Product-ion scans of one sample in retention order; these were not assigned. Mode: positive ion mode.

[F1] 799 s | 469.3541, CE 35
[
#1 450.878 100
#2 314.881 30
#3 353.024 12
#4 351.124 11
#5 454.111 9
#6 307.198 7
#7 347.175 6
#8 335.212 6
#9 451.958 6
#10 387.902 5
#11 343.721 5
#12 355.420 5
#13 394.250 5
#14 340.006 4
]

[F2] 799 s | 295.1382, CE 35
[
#1 249.062 100
#2 250.106 25
#3 277.009 16
#4 285.773 12
#5 247.100 10
#6 271.789 9
#7 182.148 7
#8 286.686 5
#9 237.262 5
#10 267.031 5
#11 278.974 5
#12 215.136 4
]

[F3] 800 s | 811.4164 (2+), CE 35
[
#1 736.592 100
#2 680.091 41
#3 737.500 17
#4 1164.554 15
#5 722.693 13
#6 787.903 12
#7 681.057 11
#8 666.667 9
#9 788.650 9
#10 1165.524 9
#11 665.758 8
#12 1065.469 8
#13 1221.589 7
#14 801.678 6
#15 793.195 5
#16 1066.477 5
#17 794.120 5
#18 1222.630 4
#19 727.626 4
]

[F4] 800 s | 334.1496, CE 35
[
#1 280.994 100
#2 137.096 92
#3 316.040 29
#4 172.068 25
#5 275.999 14
#6 280.342 14
#7 325.348 9
#8 245.108 5
#9 296.707 4
#10 201.157 4
]

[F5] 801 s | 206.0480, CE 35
[
#1 160.057 100
]

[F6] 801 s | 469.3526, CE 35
[
#1 450.937 100
#2 315.066 30
#3 307.230 12
#4 352.888 9
#5 380.991 8
#6 363.139 7
#7 424.234 7
#8 350.957 6
#9 451.958 6
#10 379.057 5
#11 433.110 4
#12 340.125 4
#13 260.040 4
]

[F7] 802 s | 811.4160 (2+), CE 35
[
#1 737.142 100
#2 736.332 86
#3 680.060 75
#4 788.125 28
#5 1164.517 23
#6 722.601 20
#7 666.077 18
#8 1165.584 16
#9 681.020 14
#10 793.585 13
#11 801.675 12
#12 1065.483 11
#13 1221.623 10
#14 1066.518 6
#15 1222.570 6
#16 728.105 6
#17 723.567 6
#18 792.831 5
#19 789.108 5
#20 666.888 5
#21 1166.624 5
#22 994.458 5
#23 308.111 4
]

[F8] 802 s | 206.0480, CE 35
[
#1 160.035 100
]

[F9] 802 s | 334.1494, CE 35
[
#1 281.085 100
#2 137.148 71
#3 316.033 56
#4 324.705 47
#5 172.162 47
#6 276.096 24
#7 288.150 15
#8 290.171 13
#9 292.872 13
#10 316.947 10
#11 229.166 8
#12 244.900 8
#13 268.271 7
#14 291.252 6
#15 306.113 5
#16 214.084 5
#17 201.143 5
#18 298.037 5
#19 245.864 4
#20 232.169 4
#21 256.111 4
]

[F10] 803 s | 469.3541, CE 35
[
#1 450.940 100
#2 315.055 26
#3 307.248 13
#4 451.945 12
#5 381.034 10
#6 310.747 7
#7 423.076 6
#8 379.161 5
#9 362.978 5
#10 454.424 4
#11 346.820 4
#12 276.850 4
]

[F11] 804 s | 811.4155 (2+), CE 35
[
#1 736.295 100
#2 736.921 81
#3 680.600 52
#4 679.764 46
#5 788.096 37
#6 1164.529 29
#7 737.551 27
#8 722.649 20
#9 1165.563 17
#10 665.823 14
#11 1221.572 12
#12 666.570 12
#13 1065.468 12
#14 793.237 11
#15 789.108 8
#16 1222.539 8
#17 802.152 7
#18 1066.541 7
#19 728.102 7
#20 793.949 6
#21 1166.520 6
#22 994.408 6
#23 308.183 4
#24 456.285 4
]

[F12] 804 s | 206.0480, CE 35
[
#1 160.031 100
]

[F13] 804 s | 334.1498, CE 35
[
#1 281.094 100
#2 137.084 84
#3 316.056 28
#4 275.956 7
#5 172.134 7
#6 324.854 6
#7 263.138 5
#8 288.057 5
#9 298.901 5
#10 201.119 4
#11 289.353 4
#12 228.999 4
]

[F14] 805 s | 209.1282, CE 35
[
#1 193.002 100
#2 163.081 70
#3 191.022 63
#4 192.011 14
#5 162.106 10
#6 181.212 6
#7 161.120 6
#8 199.896 6
#9 153.199 5
]

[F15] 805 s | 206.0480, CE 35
[
#1 160.013 100
]

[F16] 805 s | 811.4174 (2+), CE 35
[
#1 736.573 100
#2 680.083 53
#3 788.072 20
#4 737.481 18
#5 1164.562 17
#6 722.599 11
#7 1165.573 10
#8 681.038 10
#9 665.755 8
#10 801.736 7
#11 793.873 7
#12 1065.441 6
#13 666.560 6
#14 1221.543 5
#15 727.772 5
#16 793.107 5
]

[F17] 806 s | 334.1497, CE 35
[
#1 280.958 100
#2 137.124 58
#3 275.973 26
#4 316.076 16
#5 172.164 8
#6 288.065 7
#7 297.957 6
#8 325.124 6
#9 290.062 5
#10 244.975 5
]

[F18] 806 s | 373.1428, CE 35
[
#1 168.165 100
#2 151.065 87
#3 355.090 38
#4 357.128 38
#5 211.078 29
#6 206.147 18
#7 192.894 12
#8 326.809 10
#9 328.127 9
#10 341.302 8
#11 364.965 7
#12 257.927 7
#13 164.142 6
#14 252.255 6
#15 314.051 5
#16 240.181 5
#17 152.069 4
#18 343.259 4
#19 329.155 4
#20 298.290 4
]

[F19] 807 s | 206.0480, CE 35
[
#1 160.028 100
]

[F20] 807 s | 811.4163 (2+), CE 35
[
#1 736.301 100
#2 736.914 91
#3 680.050 82
#4 788.137 36
#5 737.547 32
#6 1164.552 31
#7 722.594 29
#8 666.063 26
#9 1165.585 24
#10 680.973 24
#11 793.688 15
#12 1221.534 13
#13 1065.488 12
#14 789.086 9
#15 1066.453 8
#16 1222.494 8
#17 994.447 8
#18 801.668 8
#19 727.682 8
#20 995.414 6
#21 1166.654 6
#22 792.776 5
#23 308.275 5
#24 1223.595 5
#25 794.534 4
]

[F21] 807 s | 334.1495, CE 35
[
#1 281.002 100
#2 137.101 95
#3 276.045 73
#4 316.028 41
#5 287.941 16
#6 231.941 10
#7 172.076 6
#8 297.700 6
#9 269.973 6
#10 200.846 6
#11 263.224 5
#12 261.233 5
#13 217.041 4
#14 273.888 4
#15 255.859 4
]

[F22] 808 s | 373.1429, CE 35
[
#1 168.119 100
#2 151.167 87
#3 206.065 24
#4 357.197 16
#5 211.019 13
#6 355.318 6
#7 193.222 6
#8 314.221 5
]

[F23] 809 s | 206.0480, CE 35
[
#1 160.030 100
]

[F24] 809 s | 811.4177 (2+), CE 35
[
#1 737.000 100
#2 736.320 80
#3 680.088 77
#4 788.125 26
#5 722.632 25
#6 1164.570 24
#7 666.028 18
#8 793.446 16
#9 680.990 16
#10 1165.488 14
#11 1065.528 11
#12 1221.546 10
#13 789.057 10
#14 737.930 9
#15 802.079 8
#16 1066.474 8
#17 727.715 7
#18 1222.639 7
#19 666.876 6
#20 1166.572 5
#21 994.429 5
#22 995.417 5
#23 723.529 5
#24 801.233 5
]

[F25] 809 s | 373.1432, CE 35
[
#1 168.141 100
#2 151.075 81
#3 206.091 41
#4 357.011 10
#5 160.101 5
#6 211.091 4
]

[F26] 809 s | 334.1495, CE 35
[
#1 280.942 100
#2 137.109 80
#3 276.007 69
#4 316.175 34
#5 288.981 8
#6 287.991 8
#7 280.265 7
#8 292.974 7
#9 298.337 6
#10 229.213 6
#11 244.979 6
#12 262.949 5
#13 317.058 5
#14 203.170 5
]

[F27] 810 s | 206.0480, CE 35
[
#1 160.059 100
]

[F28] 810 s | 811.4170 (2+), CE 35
[
#1 737.049 100
#2 736.304 97
#3 679.822 42
#4 680.544 36
#5 1164.540 32
#6 788.128 31
#7 666.084 19
#8 722.554 17
#9 1165.562 15
#10 793.115 14
#11 1065.535 13
#12 801.636 12
#13 1221.595 10
#14 789.065 9
#15 1222.621 8
#16 727.638 7
#17 794.003 6
#18 737.991 6
#19 994.388 5
#20 723.571 5
#21 1066.545 5
#22 1166.625 5
#23 681.410 4
]

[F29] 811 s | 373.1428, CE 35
[
#1 168.133 100
#2 151.142 60
#3 206.043 32
#4 160.055 4
]

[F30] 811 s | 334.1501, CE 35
[
#1 280.939 100
#2 137.142 65
#3 316.062 24
#4 275.997 17
]

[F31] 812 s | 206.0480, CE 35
[
#1 160.045 100
]

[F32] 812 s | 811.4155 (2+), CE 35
[
#1 736.576 100
#2 680.519 30
#3 679.830 23
#4 737.523 20
#5 788.143 18
#6 1164.599 14
#7 1165.643 10
#8 666.049 10
#9 723.115 8
#10 1065.476 8
#11 1221.557 7
#12 793.657 7
#13 722.380 7
#14 801.747 6
#15 788.997 5
#16 1066.557 4
]

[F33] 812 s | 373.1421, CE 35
[
#1 168.025 100
#2 151.158 72
#3 206.124 31
#4 357.118 16
#5 355.174 10
#6 160.127 6
]

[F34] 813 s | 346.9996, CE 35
[
#1 215.056 100
#2 329.211 40
#3 300.986 14
#4 185.207 14
#5 330.212 10
#6 337.214 9
#7 229.956 9
#8 305.103 8
#9 184.011 8
#10 305.892 7
#11 288.744 6
#12 169.089 5
#13 274.969 5
#14 338.144 4
#15 289.787 4
#16 259.912 4
]

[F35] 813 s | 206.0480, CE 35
[
#1 160.026 100
]

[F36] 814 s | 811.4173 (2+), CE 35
[
#1 737.002 100
#2 680.122 78
#3 736.297 72
#4 788.082 23
#5 1164.555 23
#6 665.802 17
#7 722.627 16
#8 1165.482 13
#9 1065.450 11
#10 681.010 11
#11 801.772 11
#12 793.174 9
#13 666.490 9
#14 1066.513 8
#15 789.052 7
#16 1221.620 7
#17 1166.545 7
#18 1222.704 6
#19 793.917 6
#20 737.899 6
#21 727.695 5
#22 723.456 5
]

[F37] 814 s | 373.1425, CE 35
[
#1 168.088 100
#2 151.166 54
#3 357.093 43
#4 206.100 38
#5 354.954 35
#6 309.191 17
#7 324.983 9
#8 160.034 7
#9 283.259 6
#10 361.345 6
#11 258.939 5
#12 259.714 5
#13 313.220 5
#14 328.988 5
#15 119.040 5
]

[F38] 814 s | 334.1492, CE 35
[
#1 281.093 100
#2 316.195 82
#3 137.095 60
#4 276.077 57
#5 288.014 57
#6 229.097 24
#7 289.963 20
#8 255.841 19
#9 250.746 19
#10 305.960 19
#11 325.281 18
#12 244.861 15
#13 304.099 14
#14 326.177 13
#15 317.675 13
#16 172.146 13
#17 273.885 12
#18 256.924 10
#19 285.922 10
#20 310.715 10
#21 283.310 10
#22 224.101 10
#23 297.905 9
#24 189.821 8
#25 292.961 8
#26 318.986 7
#27 205.986 7
#28 292.161 7
]

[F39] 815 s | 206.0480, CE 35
[
#1 160.032 100
]

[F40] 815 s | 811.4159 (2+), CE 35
[
#1 736.535 100
#2 680.492 29
#3 679.803 27
#4 788.082 21
#5 737.503 20
#6 1164.514 18
#7 1165.579 11
#8 665.884 11
#9 1065.484 10
#10 793.648 9
#11 1221.573 8
#12 666.537 8
#13 801.666 7
#14 722.355 7
#15 723.123 7
#16 1066.502 5
#17 727.891 5
#18 1222.587 5
]

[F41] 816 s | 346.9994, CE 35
[
#1 215.130 100
#2 329.154 77
#3 300.853 49
#4 328.266 35
#5 185.212 29
#6 302.219 22
#7 305.825 19
#8 330.223 18
#9 275.054 15
#10 303.245 13
#11 288.827 11
#12 198.923 10
#13 338.184 10
#14 311.258 10
#15 295.901 10
#16 317.139 9
#17 309.762 9
#18 230.118 8
#19 293.047 8
#20 184.205 8
#21 259.952 7
#22 201.845 7
#23 277.723 6
#24 257.059 6
#25 315.184 6
#26 231.280 6
#27 313.267 6
#28 332.145 6
]

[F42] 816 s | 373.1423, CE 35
[
#1 168.162 100
#2 151.076 78
#3 357.077 77
#4 206.083 42
#5 355.030 40
#6 164.120 14
#7 211.079 11
#8 331.993 10
#9 329.029 10
#10 254.216 10
#11 361.141 10
#12 301.348 8
#13 346.208 8
#14 364.833 6
#15 348.775 6
#16 159.964 6
#17 240.077 5
#18 325.112 5
#19 234.183 5
#20 328.104 5
#21 291.717 4
#22 355.806 4
#23 298.136 4
]

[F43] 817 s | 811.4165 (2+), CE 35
[
#1 736.599 100
#2 680.086 44
#3 737.524 23
#4 788.163 22
#5 1164.529 16
#6 722.638 14
#7 666.048 13
#8 1165.471 10
#9 680.989 10
#10 801.705 8
#11 1221.564 8
#12 1065.524 6
#13 794.085 6
#14 793.229 5
#15 727.732 5
#16 788.863 4
#17 1066.521 4
]

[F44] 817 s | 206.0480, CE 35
[
#1 160.057 100
]

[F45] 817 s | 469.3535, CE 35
[
#1 450.964 100
#2 307.025 15
#3 363.089 12
#4 433.112 9
#5 318.981 8
#6 409.065 7
#7 367.035 5
#8 353.190 5
#9 451.981 5
#10 406.935 5
#11 314.992 5
#12 277.011 4
#13 335.075 4
]

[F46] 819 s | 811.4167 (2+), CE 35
[
#1 736.388 100
#2 737.111 100
#3 680.448 53
#4 679.795 48
#5 1164.570 31
#6 788.128 30
#7 722.598 23
#8 1165.544 15
#9 666.580 13
#10 1065.513 13
#11 1221.491 12
#12 665.785 10
#13 801.690 10
#14 793.677 9
#15 789.019 8
#16 792.989 8
#17 1066.595 7
#18 994.457 6
#19 1222.528 6
#20 727.685 6
#21 728.503 5
#22 1166.533 5
#23 681.396 5
#24 308.135 4
]

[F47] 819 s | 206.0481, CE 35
[
#1 160.048 100
]

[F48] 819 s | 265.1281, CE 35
[
#1 235.039 100
#2 249.059 100
#3 247.004 41
#4 214.162 28
#5 250.035 24
#6 255.932 16
#7 220.193 13
#8 191.072 12
#9 204.977 10
#10 221.057 9
#11 218.888 8
#12 206.202 7
#13 236.933 7
#14 248.132 6
#15 179.046 6
#16 226.016 5
#17 228.985 5
#18 251.061 5
#19 236.101 5
#20 237.942 5
#21 217.048 5
#22 256.842 4
#23 161.026 4
]

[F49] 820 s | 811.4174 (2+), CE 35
[
#1 736.606 100
#2 680.096 44
#3 788.076 17
#4 1164.495 14
#5 737.573 14
#6 680.967 10
#7 1165.556 9
#8 666.544 7
#9 793.229 7
#10 665.812 6
#11 723.151 6
#12 1221.579 6
#13 722.387 6
#14 1065.420 6
#15 801.760 6
#16 727.679 4
]

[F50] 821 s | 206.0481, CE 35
[
#1 160.006 100
]

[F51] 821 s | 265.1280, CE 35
[
#1 235.019 100
#2 248.992 76
#3 246.962 36
#4 214.054 33
#5 219.092 14
#6 205.062 13
#7 256.058 11
#8 191.022 10
#9 221.087 9
#10 250.014 8
#11 179.004 7
#12 220.064 5
#13 248.156 5
#14 235.747 5
#15 207.082 4
#16 229.215 4
]

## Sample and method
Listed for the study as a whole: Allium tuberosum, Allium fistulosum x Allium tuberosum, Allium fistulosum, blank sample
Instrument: LTQ-FT (Thermo Fisher Scientific)
This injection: tissue: leaf; cultivar: Nakamidori; organism: Allium fistulosum x Allium tuberosum
Project: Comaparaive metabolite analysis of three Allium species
